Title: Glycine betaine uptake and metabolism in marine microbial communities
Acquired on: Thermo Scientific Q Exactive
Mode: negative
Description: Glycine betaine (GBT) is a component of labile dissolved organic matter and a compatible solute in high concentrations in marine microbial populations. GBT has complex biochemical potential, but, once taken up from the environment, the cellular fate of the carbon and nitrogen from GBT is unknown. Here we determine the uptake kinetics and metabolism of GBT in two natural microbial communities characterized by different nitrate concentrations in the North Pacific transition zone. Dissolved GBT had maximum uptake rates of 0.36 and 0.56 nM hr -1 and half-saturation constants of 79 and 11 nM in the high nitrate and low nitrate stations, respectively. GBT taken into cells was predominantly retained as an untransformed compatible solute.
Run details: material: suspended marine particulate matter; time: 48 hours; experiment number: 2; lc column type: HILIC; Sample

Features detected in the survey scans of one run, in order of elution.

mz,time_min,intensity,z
133.0592,18.43,1.4e5,-
168.9605,18.43,1.4e5,-
60.9667,18.45,1.9e5,-
101.0346,18.45,1.1e5,-
188.9390,18.48,1.5e5,-
173.0827,18.48,1.4e5,-
264.9002,18.48,1.3e5,-
227.9158,18.49,1.5e5,-
127.0504,18.49,7.6e4,-
190.9184,18.51,9.1e4,-
118.0401,18.52,6.2e5,-
157.0513,18.52,5.3e5,-
90.0087,18.52,4.9e5,-
187.0621,18.52,2.5e5,-
164.0460,18.52,2.1e5,-
216.0890,18.52,2.1e5,-
173.0463,18.52,2.0e5,-
116.0244,18.52,1.6e5,-
201.0778,18.52,1.5e5,-
138.0299,18.52,7.6e4,-
236.9150,18.54,1.3e5,-
198.0783,18.56,1.7e5,-
87.0189,18.56,1.3e5,-
272.9248,18.56,1.3e5,-
123.0190,18.56,1.1e5,-
107.0240,18.57,3.4e5,-
227.9910,18.57,2.2e5,-
184.0623,18.57,1.3e5,-
61.0170,18.62,4.5e5,-
84.0079,18.62,1.8e5,-
286.8891,18.62,1.2e5,-
171.1385,18.63,1.2e5,-
92.0495,18.63,1.0e5,-
304.9207,18.63,9.5e4,-
105.9349,18.67,1.0e5,-
173.1039,18.68,1.2e5,-
166.0617,18.70,2.2e5,-
61.0096,18.70,2.0e5,-
146.0716,18.70,1.9e5,-
117.0184,18.70,1.4e5,-
149.0461,18.71,3.1e5,-
147.0668,18.71,3.1e5,-
288.8869,18.71,1.8e5,-
173.0825,18.71,1.5e5,-
135.0555,18.71,1.5e5,-
280.8980,18.71,1.1e5,-
75.9935,18.75,1.4e5,-
60.9672,18.76,2.7e5,-
161.0462,18.76,1.9e5,-
213.0736,18.76,1.5e5,-
95.0240,18.79,4.0e5,-
164.0459,18.79,2.2e5,-
139.0505,18.79,2.1e5,-
165.0188,18.79,1.6e5,-
100.0393,18.79,1.3e5,-
203.0935,18.79,1.0e5,-
108.0387,18.79,1.0e5,-
247.9123,18.82,1.8e5,-
214.0806,18.82,1.4e5,-
187.0621,18.84,2.2e5,-
175.0620,18.86,4.1e5,-
60.9569,18.86,3.1e5,-
105.9349,18.86,1.3e5,-
60.9566,18.87,3.2e5,-
289.8973,18.87,1.5e5,-
184.9375,18.89,1.8e5,-
312.9024,18.89,1.5e5,-
196.9354,18.89,1.2e5,-
92.0495,18.89,8.4e4,-
286.8890,18.90,2.1e5,-
152.0458,18.90,2.0e5,-
113.0346,18.90,1.9e5,-
304.9210,18.92,1.3e5,-
215.0741,18.94,1.7e5,-
129.0912,18.94,1.6e5,-
63.9995,18.94,1.6e5,-
294.8775,18.95,1.3e5,-
232.8962,18.98,1.6e5,-
143.1069,19.00,2.3e5,-
61.0044,19.00,2.3e5,-
199.1701,19.00,1.3e5,-
105.9349,19.00,9.2e4,-
61.0359,19.01,3.7e5,-
60.9787,19.01,2.4e5,-
61.0065,19.01,1.9e5,-
129.0548,19.01,1.4e5,-
122.0350,19.03,4.7e5,-
177.0777,19.03,3.4e5,-
100.0394,19.03,1.4e5,-
288.8875,19.05,1.6e5,-
61.0028,19.06,3.5e5,-
213.0736,19.06,1.2e5,-
171.1385,19.08,1.1e5,-
264.9002,19.09,1.8e5,-
227.9913,19.09,1.5e5,-
211.9177,19.09,1.2e5,-
76.9902,19.16,2.3e5,-
150.0302,19.16,1.6e5,-
138.0300,19.16,8.9e4,-
173.0463,19.19,2.3e5,-
